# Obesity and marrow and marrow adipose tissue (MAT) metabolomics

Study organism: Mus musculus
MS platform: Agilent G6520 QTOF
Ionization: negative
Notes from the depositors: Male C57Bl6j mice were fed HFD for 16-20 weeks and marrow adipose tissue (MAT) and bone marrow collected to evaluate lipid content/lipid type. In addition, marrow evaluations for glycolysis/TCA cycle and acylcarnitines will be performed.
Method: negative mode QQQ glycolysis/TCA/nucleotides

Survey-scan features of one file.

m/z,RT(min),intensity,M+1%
573.011,18.00,3.5e3,17
446.970,18.00,2.1e3,23
444.987,18.00,2.0e3,-
669.012,18.00,1.5e3,-
282.970,18.00,1.3e3,-
579.074,18.02,2.6e4,17
367.010,18.02,7.9e3,-
601.056,18.02,2.9e3,-
374.997,18.02,2.7e3,17
199.001,18.02,2.6e3,-
408.982,18.02,2.6e3,-
330.989,18.02,2.0e3,-
348.991,18.03,1.8e3,-
784.151,18.05,1.3e4,33
346.992,18.05,3.2e3,-
115.003,18.05,1.2e3,-
664.118,18.07,1.6e3,-
133.014,18.10,3.8e3,-
348.916,18.12,1.7e3,-
444.907,18.12,1.6e3,-
288.949,18.13,6.8e3,-
366.925,18.13,4.3e3,23
270.941,18.13,2.4e3,-
559.069,18.13,1.7e3,-
161.010,18.15,2.4e3,-
59.014,18.15,1.8e3,-
198.954,18.15,1.5e3,-
396.866,18.18,1.1e3,41
784.150,18.23,7.8e3,42
133.014,18.23,4.1e3,-
208.935,18.26,4.6e3,-
292.892,18.26,3.2e3,-
233.925,18.26,2.5e3,-
160.842,18.26,2.3e3,-
310.902,18.26,2.2e3,-
210.932,18.26,1.9e3,-
286.912,18.28,7.8e3,15
364.889,18.28,2.4e3,26
162.839,18.28,1.9e3,-
370.869,18.28,1.3e3,-
197.808,18.28,1.3e3,-
784.152,18.35,7.8e3,-
171.006,18.35,4.5e3,-
133.014,18.35,4.2e3,-
249.975,18.36,1.8e3,-
404.015,18.40,9.1e3,15
121.030,18.40,2.3e3,-
165.019,18.40,2.1e3,-
639.955,18.40,1.9e3,34
361.075,18.41,1.2e4,-
502.011,18.41,9.1e3,25
715.102,18.41,6.5e3,29
561.979,18.41,3.8e3,28
368.038,18.41,2.6e3,13
579.994,18.41,2.5e3,-
717.074,18.41,1.5e3,30
346.057,18.43,3.0e5,13
693.121,18.43,5.2e4,26
424.035,18.43,1.4e4,21
708.139,18.43,4.6e3,14
428.058,18.43,2.1e3,-
360.076,18.43,1.8e3,-
509.997,18.43,1.4e3,-
450.032,18.45,1.7e3,-
716.102,18.45,1.7e3,-
291.084,18.45,1.5e3,-
784.152,18.46,6.2e3,38
289.033,18.46,5.9e3,-
171.006,18.46,3.6e3,-
133.014,18.46,3.0e3,-
636.097,18.46,1.7e3,-
518.071,18.46,1.6e3,-
606.086,18.46,1.6e3,25
576.077,18.46,1.5e3,-
444.027,18.46,1.3e3,-
784.151,18.58,4.2e3,34
174.957,18.61,1.2e3,-
259.023,18.71,4.3e3,-
289.033,18.71,4.0e3,-
171.006,18.71,2.1e3,-
784.152,18.73,3.5e3,37
133.014,18.73,2.5e3,-
325.019,18.78,1.9e3,-
323.040,18.80,1.5e3,-
366.888,18.83,1.9e3,-
208.935,18.84,5.5e3,-
210.932,18.84,2.6e3,-
287.913,18.88,1.7e3,-
346.057,18.94,1.1e4,11
259.023,18.94,2.9e3,-
289.034,18.94,2.9e3,-
784.153,18.94,2.6e3,32
133.014,18.94,2.1e3,-
171.006,18.94,1.8e3,-
160.842,19.01,3.1e3,-
195.811,19.03,1.3e3,-
286.913,19.04,1.0e4,-
310.903,19.04,3.8e3,-
59.014,19.04,2.2e3,-
197.808,19.04,1.5e3,-
232.925,19.08,1.7e4,-
234.923,19.08,3.0e3,-
247.042,19.08,1.8e3,-
503.278,19.08,1.8e3,-
346.877,19.08,1.4e3,-
288.911,19.09,5.2e3,-
292.892,19.09,4.4e3,-
364.891,19.09,3.5e3,-
233.925,19.09,3.4e3,-
370.870,19.11,1.9e3,33
268.902,19.11,1.3e3,-
162.839,19.14,2.6e3,-
259.025,19.18,2.1e3,-
346.057,19.19,6.5e3,-
133.014,19.19,2.2e3,-
289.033,19.19,2.0e3,-
171.007,19.19,1.2e3,-
784.149,19.21,1.7e3,35
234.921,19.26,3.6e3,-
174.950,19.28,2.3e3,-
294.885,19.29,1.1e3,-
312.899,19.36,2.1e3,-
482.010,19.36,2.0e3,-
346.058,19.41,3.9e3,-
289.033,19.41,1.4e3,-
784.149,19.41,1.3e3,-
133.014,19.41,1.2e3,-
442.014,19.44,1.2e3,-
362.052,19.46,2.3e5,13
725.111,19.46,2.6e4,31
440.029,19.46,1.2e4,20
747.093,19.46,5.4e3,29
518.006,19.46,4.7e3,30
595.986,19.46,1.2e3,35
558.066,19.48,1.1e4,19
420.010,19.48,6.2e3,13
384.034,19.48,6.1e3,16
194.906,19.48,2.1e3,21
291.084,19.48,2.1e3,-
272.884,19.48,1.6e3,23
466.028,19.48,1.5e3,22
669.098,19.52,2.5e3,25
312.905,19.52,1.7e3,29
174.953,19.56,1.5e3,-
433.296,19.56,1.4e3,31
59.014,19.59,1.7e3,-
346.058,19.62,2.5e3,-
258.922,19.67,2.3e3,-
396.866,19.67,1.8e3,-
133.014,19.69,2.4e3,-
162.839,19.69,2.4e3,-
352.859,19.71,1.2e3,-
292.892,19.74,4.1e3,-
310.903,19.74,3.2e3,-
487.284,19.76,4.4e3,33
336.899,19.76,2.9e3,-
325.018,19.76,1.9e3,-
232.925,19.79,1.8e4,-
312.906,19.79,2.0e3,-
366.888,19.79,2.0e3,-
462.269,19.79,1.2e3,-
286.912,19.81,1.1e4,-
288.911,19.81,5.1e3,-
364.890,19.81,3.4e3,-
154.947,19.81,3.4e3,-
489.280,19.81,2.2e3,27
370.870,19.82,2.1e3,-
293.891,19.82,1.2e3,-
311.905,19.86,1.3e3,-
346.057,19.87,1.6e3,-
363.056,19.87,1.4e3,-
160.842,19.91,2.6e3,-
281.249,19.92,1.2e3,-
463.269,19.94,1.6e3,-
287.912,19.96,1.7e3,-
207.069,19.97,1.2e3,-
456.968,20.02,1.9e3,-
291.085,20.02,1.6e3,-
462.273,20.02,1.2e3,-
297.000,20.04,1.2e4,-
394.952,20.04,5.6e3,19
430.972,20.04,2.3e3,21
454.918,20.04,1.7e3,-
374.975,20.04,1.2e3,-
376.942,20.04,1.2e3,-
317.976,20.06,2.7e3,-
257.007,20.06,1.7e3,-
532.895,20.06,1.2e3,-
312.973,20.07,1.5e3,-
275.018,20.11,2.6e5,7
551.043,20.11,7.6e4,13
316.974,20.11,2.1e4,-
574.989,20.11,1.1e4,16
573.025,20.11,8.8e3,-
360.981,20.11,3.6e3,-
378.992,20.11,3.4e3,-
634.957,20.11,1.8e3,-
318.975,20.11,1.6e3,-
595.005,20.11,1.3e3,-
352.996,20.12,2.0e3,-
438.959,20.12,1.7e3,-
579.039,20.12,1.3e3,39
177.040,20.12,1.3e3,-
333.023,20.12,1.2e3,-
362.051,20.15,5.6e3,-
303.013,20.17,4.2e3,-
245.007,20.17,3.8e3,-
286.913,20.22,5.8e3,-
173.008,20.24,7.0e3,-
336.899,20.24,2.6e3,19
310.903,20.24,1.7e3,-
407.281,20.24,1.1e3,31
117.019,20.25,2.5e3,-
160.842,20.25,1.8e3,-
396.866,20.25,1.4e3,30
370.870,20.25,1.2e3,-
214.996,20.29,2.3e3,-
559.068,20.30,1.6e3,-
450.944,20.32,1.2e3,-
59.014,20.35,2.3e3,-
362.052,20.37,3.3e3,-
753.062,20.44,5.2e3,21
642.002,20.44,3.2e3,-
753.563,20.44,2.3e3,46
692.037,20.44,1.2e3,-
780.026,20.44,1.2e3,38
484.969,20.44,1.2e3,-
620.022,20.45,2.4e5,18
742.070,20.45,1.9e5,26
764.051,20.45,1.6e4,25
309.507,20.45,1.5e4,25
802.036,20.45,5.0e3,32
134.046,20.45,1.7e3,-
348.495,20.45,1.2e3,-
294.994,20.47,8.4e3,-
411.078,20.47,2.5e3,24
293.998,20.47,1.8e3,-
116.025,20.47,1.4e3,-
679.985,20.47,1.2e3,36
191.020,20.49,1.8e5,7
111.009,20.49,2.0e4,7
197.040,20.49,1.0e4,-
129.019,20.49,4.2e3,-
147.030,20.49,2.4e3,-
87.009,20.49,1.7e3,-
956.078,20.49,1.4e3,-
85.030,20.49,1.2e3,-
295.998,20.52,1.5e3,-
391.033,20.52,1.1e3,-
372.972,20.55,1.1e4,22
275.017,20.55,7.9e3,-
371.975,20.55,2.9e3,-
450.948,20.55,1.7e3,47
196.976,20.62,1.4e3,-
247.040,20.62,1.2e3,-
173.002,20.64,2.2e3,-
366.930,20.64,1.4e3,-
184.986,20.65,1.4e4,4
206.968,20.65,2.5e3,-
489.279,20.65,2.2e3,-
226.943,20.65,2.2e3,-
370.978,20.65,1.2e3,-
350.999,20.69,1.7e3,-
287.914,20.69,1.2e3,-
275.017,20.74,5.9e3,-
154.948,20.74,3.0e3,-
742.068,20.75,1.1e4,29
621.025,20.75,2.3e3,-
764.051,20.75,2.0e3,38
366.888,20.82,1.9e3,19
463.267,20.83,2.0e3,-
289.910,20.83,1.2e3,-
247.041,20.85,1.6e3,-
462.270,20.85,1.2e3,-
377.028,20.87,1.5e3,-
620.021,20.92,7.7e3,22
742.069,20.92,7.0e3,34
764.051,20.92,1.5e3,-
444.242,20.98,1.2e3,-
325.018,20.98,1.2e3,-
233.924,21.00,3.0e3,-
210.932,21.00,2.3e3,-
160.842,21.00,1.9e3,-
197.807,21.00,1.3e3,-
286.912,21.02,9.7e3,-
310.903,21.02,3.7e3,35
370.869,21.02,2.5e3,26
174.954,21.02,1.4e3,-
488.285,21.02,1.3e3,-
346.876,21.03,1.2e3,-
620.022,21.08,5.0e3,-
742.067,21.08,4.5e3,-
288.910,21.12,4.6e3,-
461.269,21.12,4.3e3,-
364.890,21.12,3.4e3,-
312.906,21.12,1.9e3,-
162.839,21.12,1.8e3,-
287.912,21.12,1.7e3,-
742.068,21.17,3.7e3,-
397.537,21.23,1.2e3,-
742.069,21.27,3.0e3,-
620.020,21.27,3.0e3,-
188.958,21.32,1.2e3,-
334.958,21.33,1.2e4,-
78.959,21.33,1.0e4,-
246.946,21.33,2.3e3,-
166.975,21.35,2.8e4,4
244.952,21.35,8.9e3,10
148.964,21.35,6.2e3,-
376.913,21.35,1.8e3,-
394.923,21.35,1.3e3,-
226.942,21.37,5.6e3,15
156.937,21.38,2.5e3,-
174.952,21.38,2.0e3,-
322.930,21.40,1.1e4,14
400.907,21.40,4.3e3,21
478.884,21.40,2.1e3,27
382.897,21.40,1.9e3,-
460.874,21.40,1.4e3,-
433.296,21.41,1.2e3,39
426.023,21.53,3.3e5,12
853.052,21.53,1.9e4,24
448.005,21.53,1.1e4,16
485.986,21.53,4.6e3,22
529.995,21.53,1.3e3,-
463.977,21.53,1.2e3,-
504.001,21.55,1.8e4,21
581.978,21.55,5.6e3,24
483.981,21.55,3.9e3,17
875.034,21.55,3.1e3,35
346.057,21.55,1.9e3,-
563.968,21.55,1.9e3,-
525.982,21.55,1.8e3,-
291.085,21.56,1.2e3,-
288.910,21.70,4.1e3,-
364.890,21.70,3.1e3,28
463.268,21.70,1.6e3,-
162.839,21.70,1.3e3,-
247.041,21.70,1.3e3,-
160.842,21.70,1.2e3,-
620.021,21.73,1.6e3,24
166.975,21.75,1.7e3,-
309.507,21.75,1.5e3,-
488.286,21.75,1.3e3,-
743.056,21.76,5.9e3,22
287.912,21.78,1.4e3,-
258.922,21.83,2.6e3,-
424.561,21.86,1.7e3,51
850.131,21.88,2.6e3,32
174.955,21.90,1.2e3,-
438.949,21.91,1.4e3,-
338.990,21.93,9.8e4,8
360.972,21.93,8.4e3,10
398.956,21.93,7.9e3,16
345.010,21.93,5.5e3,-
700.969,21.93,1.5e3,-
536.903,21.93,1.4e3,-
344.001,21.93,1.2e3,-
458.924,21.95,3.3e3,-
322.930,21.98,1.8e3,-
541.502,22.08,1.7e3,45
433.540,22.09,1.6e4,34
832.073,22.09,9.0e3,35
407.551,22.09,1.7e3,-
910.043,22.09,1.5e3,46
728.154,22.09,1.4e3,-
424.540,22.09,1.2e3,-
808.122,22.11,3.0e5,27
403.557,22.11,1.5e5,29
830.102,22.11,1.6e4,31
472.528,22.11,6.6e3,42
414.547,22.11,4.2e3,40
511.518,22.11,3.5e3,42
502.512,22.11,2.5e3,44
134.047,22.11,1.7e3,-
852.084,22.11,1.3e3,33
463.523,22.11,1.3e3,31
453.536,22.11,1.3e3,49
665.045,22.13,1.8e3,23
846.076,22.13,1.3e3,-
665.040,22.14,1.3e3,32
503.014,22.16,1.2e3,-
760.081,22.21,2.0e3,34
312.904,22.23,1.3e3,-
387.552,22.29,4.7e3,32
776.111,22.29,4.0e3,-
382.551,22.34,5.7e3,29
597.974,22.34,5.2e3,-
777.113,22.34,1.3e3,-
758.065,22.34,1.2e3,-
442.019,22.36,2.3e5,13
519.996,22.36,1.2e4,20
464.001,22.36,1.2e4,17
885.044,22.36,1.1e4,26
766.107,22.36,8.0e3,26
501.985,22.36,2.5e3,-
579.962,22.36,1.8e3,26
907.025,22.36,1.7e3,34
362.050,22.36,1.5e3,-
521.980,22.36,1.5e3,-
